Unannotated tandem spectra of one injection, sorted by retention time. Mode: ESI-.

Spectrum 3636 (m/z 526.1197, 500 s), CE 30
strong (>30%): 208.769 218.815 303.351 462.200

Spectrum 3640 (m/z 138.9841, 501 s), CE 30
strong (>30%): 78.959 94.995 137.137
medium (5-30%): 59.069

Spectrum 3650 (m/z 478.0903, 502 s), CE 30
strong (>30%): 306.077
medium (5-30%): 86.108 128.035 143.045 210.118 272.090

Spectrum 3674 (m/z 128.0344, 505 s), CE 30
strong (>30%): 128.034
medium (5-30%): 53.985 71.175 97.743 105.280

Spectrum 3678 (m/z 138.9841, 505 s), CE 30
strong (>30%): 52.814 69.894 97.173 129.124

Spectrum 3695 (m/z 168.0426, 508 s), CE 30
strong (>30%): 78.959
weak (<5%): 168.043

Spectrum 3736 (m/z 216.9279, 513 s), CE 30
strong (>30%): 78.959 96.970
medium (5-30%): 198.918

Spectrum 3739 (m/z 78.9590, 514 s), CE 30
strong (>30%): 78.959
weak (<5%): 62.964

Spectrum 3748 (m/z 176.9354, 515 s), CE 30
strong (>30%): 78.959
medium (5-30%): 158.925 176.935

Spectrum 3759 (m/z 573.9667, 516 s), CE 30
strong (>30%): 96.969 176.936 194.946
medium (5-30%): 79.020 139.866 144.020 433.008 554.210

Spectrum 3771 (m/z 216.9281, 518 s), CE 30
strong (>30%): 78.959 96.970
medium (5-30%): 198.917
weak (<5%): 66.092 176.026

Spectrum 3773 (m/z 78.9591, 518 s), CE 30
strong (>30%): 78.959
weak (<5%): 62.964

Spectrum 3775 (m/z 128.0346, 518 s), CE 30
strong (>30%): 128.035
medium (5-30%): 59.720 60.264 64.452 77.576

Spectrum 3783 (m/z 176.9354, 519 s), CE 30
strong (>30%): 78.959
medium (5-30%): 158.925 176.935

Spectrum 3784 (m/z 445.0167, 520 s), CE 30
strong (>30%): 78.959 310.822 328.832 346.844 347.039
medium (5-30%): 96.969 230.855 248.865 342.811 381.963

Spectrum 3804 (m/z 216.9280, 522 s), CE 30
strong (>30%): 78.959 96.970
medium (5-30%): 198.918
weak (<5%): 51.981 119.996 179.982 212.939

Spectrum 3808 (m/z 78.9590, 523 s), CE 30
strong (>30%): 78.959
weak (<5%): 62.964

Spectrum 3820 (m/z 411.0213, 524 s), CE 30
strong (>30%): 63.809 78.959 96.970 313.044
medium (5-30%): 67.468 99.213 177.531

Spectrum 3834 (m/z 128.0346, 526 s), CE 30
strong (>30%): 109.678 128.034
medium (5-30%): 62.503

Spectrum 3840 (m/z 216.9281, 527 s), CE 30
strong (>30%): 78.959 96.970
medium (5-30%): 198.918
weak (<5%): 132.837

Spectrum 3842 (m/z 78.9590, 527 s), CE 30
strong (>30%): 78.959
weak (<5%): 62.964

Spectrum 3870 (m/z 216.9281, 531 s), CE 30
strong (>30%): 78.959 96.970
medium (5-30%): 198.918
weak (<5%): 212.003

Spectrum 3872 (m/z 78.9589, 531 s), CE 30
strong (>30%): 78.959
weak (<5%): 62.964

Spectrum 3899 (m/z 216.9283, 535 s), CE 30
strong (>30%): 78.959 96.970
medium (5-30%): 198.918
weak (<5%): 90.045 179.071

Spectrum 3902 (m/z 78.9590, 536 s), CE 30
strong (>30%): 78.959
weak (<5%): 62.964

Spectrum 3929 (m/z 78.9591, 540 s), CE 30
strong (>30%): 78.959
weak (<5%): 64.006

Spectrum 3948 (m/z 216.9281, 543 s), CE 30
strong (>30%): 78.959 96.970
medium (5-30%): 198.918
weak (<5%): 75.999 136.175 179.901 197.004

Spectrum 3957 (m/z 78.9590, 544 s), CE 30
strong (>30%): 78.959
weak (<5%): 62.964

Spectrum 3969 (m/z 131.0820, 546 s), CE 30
strong (>30%): 131.082
medium (5-30%): 83.920 88.040

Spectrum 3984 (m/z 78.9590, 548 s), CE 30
strong (>30%): 78.959
weak (<5%): 64.007

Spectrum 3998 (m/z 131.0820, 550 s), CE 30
strong (>30%): 131.082
medium (5-30%): 53.131 61.719 88.040 118.846

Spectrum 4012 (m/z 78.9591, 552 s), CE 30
strong (>30%): 78.959
weak (<5%): 79.030

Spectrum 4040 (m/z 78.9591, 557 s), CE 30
strong (>30%): 78.959
weak (<5%): 62.964

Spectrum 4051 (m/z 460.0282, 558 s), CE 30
strong (>30%): 78.959 95.119 192.799 362.049
medium (5-30%): 98.980 129.154

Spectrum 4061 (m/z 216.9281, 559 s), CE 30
strong (>30%): 78.959 96.970
medium (5-30%): 198.918
weak (<5%): 66.035

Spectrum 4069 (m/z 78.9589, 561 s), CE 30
strong (>30%): 78.959
weak (<5%): 62.964

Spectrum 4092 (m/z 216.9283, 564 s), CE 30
strong (>30%): 78.959 96.970
medium (5-30%): 198.917

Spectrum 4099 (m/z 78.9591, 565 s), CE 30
strong (>30%): 78.959
weak (<5%): 62.964

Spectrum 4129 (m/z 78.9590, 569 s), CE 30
strong (>30%): 78.959
weak (<5%): 64.007

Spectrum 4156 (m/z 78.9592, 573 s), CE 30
strong (>30%): 78.959
weak (<5%): 62.964

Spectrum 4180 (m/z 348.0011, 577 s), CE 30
strong (>30%): 258.006 329.991 348.001
medium (5-30%): 120.098 206.959

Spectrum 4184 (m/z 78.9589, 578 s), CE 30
strong (>30%): 78.959
weak (<5%): 79.030

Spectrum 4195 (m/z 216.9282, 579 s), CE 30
strong (>30%): 78.959 96.970
medium (5-30%): 198.918
weak (<5%): 86.084 97.901 211.978

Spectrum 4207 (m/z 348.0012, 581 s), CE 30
strong (>30%): 258.005 329.990 347.999
medium (5-30%): 53.337 59.351 91.370 102.738

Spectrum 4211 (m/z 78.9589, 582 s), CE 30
strong (>30%): 78.959
weak (<5%): 62.964

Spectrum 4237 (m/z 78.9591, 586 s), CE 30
strong (>30%): 78.959
weak (<5%): 62.964 64.007

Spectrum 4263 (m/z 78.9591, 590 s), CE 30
strong (>30%): 78.959
weak (<5%): 62.964

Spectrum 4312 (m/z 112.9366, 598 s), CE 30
strong (>30%): 68.996 112.937
medium (5-30%): 79.957 99.065

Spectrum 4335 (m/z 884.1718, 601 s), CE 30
strong (>30%): 540.054
medium (5-30%): 78.959 134.046 158.925 272.957 303.352 328.045
weak (<5%): 96.969 346.055 426.022

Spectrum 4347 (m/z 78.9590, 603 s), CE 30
strong (>30%): 78.959
weak (<5%): 62.964 64.006

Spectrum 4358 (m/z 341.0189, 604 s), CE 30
strong (>30%): 156.009 243.042
medium (5-30%): 70.018 216.990 221.060 322.997

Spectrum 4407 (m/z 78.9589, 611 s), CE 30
strong (>30%): 78.959
weak (<5%): 79.030

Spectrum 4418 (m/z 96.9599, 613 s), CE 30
strong (>30%): 78.959
medium (5-30%): 96.960

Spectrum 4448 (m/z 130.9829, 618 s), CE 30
strong (>30%): 55.555 68.268 71.017 72.469 84.691 85.908 99.413 102.988 107.482

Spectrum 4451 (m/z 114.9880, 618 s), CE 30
strong (>30%): 102.988
medium (5-30%): 86.994
weak (<5%): 52.759 75.720 82.298

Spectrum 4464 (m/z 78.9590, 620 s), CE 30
strong (>30%): 78.959
weak (<5%): 79.030

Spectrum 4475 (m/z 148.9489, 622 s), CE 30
strong (>30%): 120.954
medium (5-30%): 57.147 65.318 95.580

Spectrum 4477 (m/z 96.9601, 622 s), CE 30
strong (>30%): 78.959 96.960
medium (5-30%): 79.957

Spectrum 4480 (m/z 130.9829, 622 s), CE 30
strong (>30%): 102.988
medium (5-30%): 50.693 51.133 58.612 76.015 90.651 92.220 95.288 105.771 113.643

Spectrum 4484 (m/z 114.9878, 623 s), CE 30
strong (>30%): 102.988
weak (<5%): 86.994 103.989

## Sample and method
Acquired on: Thermo Q Exactive HF hybrid Orbitrap
Sample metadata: run type: pooled QC; chromatography: HILIC; XBridge BEH Amide (100 x 2.1mm,2.5um); material: HEK cells
Dataset: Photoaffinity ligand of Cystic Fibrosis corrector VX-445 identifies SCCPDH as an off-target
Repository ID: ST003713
